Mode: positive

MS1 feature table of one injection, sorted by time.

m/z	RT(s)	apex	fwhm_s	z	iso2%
483.167	192	3.5e5	11	-	-
271.064	192	3.4e5	35	-	-
364.104	192	3.4e5	12	1	-
255.034	192	3.3e5	35	-	-
133.049	192	3.0e5	18	-	-
434.057	192	2.6e5	11	-	-
187.108	192	2.3e5	30	-	-
513.174	192	1.6e5	8	-	-
249.077	192	1.6e5	12	-	-
446.157	192	1.5e5	9	-	-
344.133	192	1.4e5	27	-	-
129.035	192	1.4e5	14	-	-
231.067	192	1.3e5	15	-	-
177.057	192	1.1e5	23	-	-
593.093	192	1.1e5	6	-	-
276.077	192	1.1e5	17	-	-
428.106	192	9.8e4	12	-	-
508.076	192	9.3e4	14	-	-
276.019	192	9.0e4	33	-	-
523.205	192	8.7e4	26	-	-
396.130	192	8.7e4	9	-	-
84.044	192	8.2e4	93	-	-
159.046	192	8.0e4	18	-	-
368.099	192	7.8e4	32	-	-
535.110	192	7.5e4	17	-	-
187.041	192	7.1e4	11	-	-
274.057	192	6.9e4	14	-	-
254.037	192	6.5e4	24	-	-
327.047	192	6.2e4	14	-	-
500.141	192	6.2e4	24	-	-
226.092	192	5.9e4	20	-	-
262.092	192	4.9e4	12	-	-
657.179	193	1.9e5	30	-	-
326.105	193	1.4e5	17	-	-
697.171	193	1.1e5	33	-	-
237.023	193	7.7e4	32	-	-
465.152	193	6.5e4	35	-	-
292.989	193	6.2e4	18	-	-
235.100	193	6.0e4	26	-	-
207.074	195	2.2e5	23	-	-
137.071	195	1.7e5	35	-	-
185.083	195	1.2e5	15	-	-
240.086	195	1.1e5	23	-	-
131.051	195	7.1e4	9	-	-
408.129	195	5.2e4	9	-	-
473.264	195	5.0e4	27	-	-
275.087	196	3.9e5	29	-	-
512.159	196	2.0e5	20	-	-
149.071	196	1.7e5	27	-	-
409.126	196	1.5e5	32	-	-
347.145	196	9.2e4	30	-	-
201.056	196	8.9e4	21	-	-
333.140	196	7.3e4	15	-	-
219.067	196	6.5e4	12	-	-
597.158	196	6.1e4	30	-	-
428.084	196	4.7e4	18	-	-
319.083	198	5.0e5	24	1	-
312.077	198	1.3e5	26	-	-
318.087	198	1.2e5	17	-	-
178.071	198	1.1e5	32	-	-
222.097	198	1.1e5	27	-	-
160.061	198	1.1e5	51	-	-
185.099	198	9.8e4	36	-	-
259.062	198	9.3e4	18	-	-
541.169	198	9.1e4	15	-	-
372.129	198	8.5e4	21	-	-
164.092	198	6.9e4	18	-	-
458.094	199	3.0e5	33	-	-
358.078	199	2.0e5	23	-	-
186.089	199	1.1e5	29	-	-
121.076	199	8.3e4	47	-	-
128.042	199	7.5e4	27	-	-
287.056	199	5.8e4	17	-	-
270.315	199	5.7e4	50	-	-
126.055	199	4.8e4	14	-	-
245.077	201	2.9e5	48	-	-
342.134	201	2.6e5	29	-	-
152.071	201	2.4e5	27	-	-
457.097	201	1.4e5	30	-	-
375.049	201	9.9e4	21	-	-
432.096	201	7.8e4	9	-	-
394.150	201	7.4e4	24	-	-
113.067	201	5.9e4	11	-	-
611.174	201	5.1e4	17	-	-
414.081	201	4.7e4	18	-	-
219.098	202	4.3e5	36	-	-
398.109	202	4.1e5	30	-	-
395.146	202	3.1e5	26	-	-
371.125	202	1.7e5	21	-	-
185.101	202	1.2e5	30	-	-
146.118	202	1.2e5	29	-	-
397.114	202	1.1e5	30	-	-
271.110	202	9.1e4	15	-	-
509.190	202	8.2e4	12	-	-
142.050	202	7.8e4	82	-	-
426.105	202	7.3e4	30	-	-
621.088	202	6.5e4	18	-	-
384.771	202	6.4e4	14	-	-
213.123	202	6.2e4	42	-	-
295.053	202	6.1e4	23	-	-
649.083	202	5.7e4	9	-	-
188.092	202	5.1e4	9	-	-
214.071	204	3.3e5	38	-	-
273.071	204	1.8e5	27	-	-
271.045	204	1.3e5	18	-	-
185.085	204	1.1e5	17	-	-
156.077	204	1.1e5	21	-	-
114.068	204	7.4e4	23	-	-
118.050	204	6.9e4	30	-	-
156.066	204	6.7e4	42	-	-
185.103	204	4.3e4	9	-	-
202.071	205	3.3e5	29	-	-
463.049	205	1.6e5	29	-	-
185.084	205	1.2e5	24	-	-
486.089	205	7.7e4	59	-	-
541.216	205	6.8e4	6	-	-
123.100	205	6.7e4	30	-	-
248.076	205	5.5e4	33	-	-
168.066	207	1.9e5	32	-	-
111.055	207	8.4e4	121	-	-
207.018	207	6.0e4	119	-	-
101.071	208	4.4e5	39	-	-
153.066	208	7.7e4	82	-	-
145.061	208	6.1e4	23	-	-
814.629	208	4.7e4	12	-	-
289.072	210	3.6e5	17	-	-
340.104	210	1.7e5	26	-	-
288.076	210	8.9e4	18	-	-
234.133	210	7.8e4	45	-	-
345.060	210	7.5e4	17	-	-
313.176	210	5.9e4	39	-	-
239.066	210	4.9e4	12	-	-
95.024	210	4.6e4	11	-	-
174.076	211	1.6e5	47	-	-
163.075	211	6.5e4	44	-	-
137.035	211	5.7e4	26	-	-
182.066	211	4.4e4	8	-	-
271.074	213	3.4e5	27	1	-
359.108	213	9.1e4	23	-	-
218.102	213	8.8e4	44	-	-
172.080	213	7.1e4	42	-	-
543.185	213	5.9e4	14	-	-
228.232	213	5.5e4	26	-	-
508.116	213	5.1e4	8	-	-
150.113	214	1.4e5	18	-	-
243.097	214	1.2e5	68	-	-
164.067	214	5.6e4	30	-	-
163.133	214	5.6e4	27	-	-
537.167	214	5.4e4	27	-	-
131.034	214	5.1e4	14	-	-
602.240	214	5.1e4	17	-	-
123.092	214	4.8e4	18	-	-
231.097	216	5.0e5	26	-	-
180.077	216	2.5e5	26	-	-
150.076	216	1.8e5	30	-	-
197.056	216	1.5e5	29	-	-
415.211	216	6.7e4	33	-	-
375.103	216	6.3e4	8	-	-
142.086	216	5.1e4	11	-	-
186.076	217	2.2e5	60	-	-
217.064	217	1.5e5	42	-	-
268.129	217	8.8e4	41	-	-
169.134	217	7.6e4	48	-	-
237.048	217	5.8e4	9	-	-
345.097	217	5.2e4	17	-	-
663.453	217	4.7e4	18	-	-
329.096	217	4.3e4	20	-	-
155.045	219	3.0e5	36	-	-
215.066	219	1.7e5	48	-	-
375.120	219	7.3e4	11	-	-
516.174	219	5.1e4	8	-	-
344.117	220	1.7e5	46	-	-
230.066	220	1.1e5	61	-	-
488.178	220	7.7e4	20	-	-
686.192	220	7.0e4	21	-	-
125.090	220	5.0e4	29	-	-
249.071	222	1.5e5	23	-	-
337.129	222	1.5e5	21	-	-
392.129	222	9.1e4	29	-	-
442.099	222	6.7e4	21	-	-
284.294	222	5.6e4	18	-	-
224.128	222	5.6e4	24	-	-
250.092	223	8.3e4	80	-	-
365.123	225	5.2e4	12	-	-
156.139	225	4.8e4	21	-	-
366.120	226	2.1e5	45	-	-
650.194	226	1.5e5	31	-	-
213.087	226	1.2e5	51	-	-
74.060	226	9.2e4	34	-	-
664.210	226	6.8e4	20	-	-
332.331	226	6.0e4	15	-	-
72.044	228	2.6e5	24	-	-
252.108	228	2.3e5	24	-	-
180.025	228	1.7e5	11	-	-
632.183	228	1.7e5	33	-	-
226.119	228	1.0e5	30	-	-
279.058	228	9.7e4	33	-	-
88.039	228	9.4e4	45	-	-
461.358	228	9.2e4	136	-	-
393.131	228	8.8e4	34	-	-
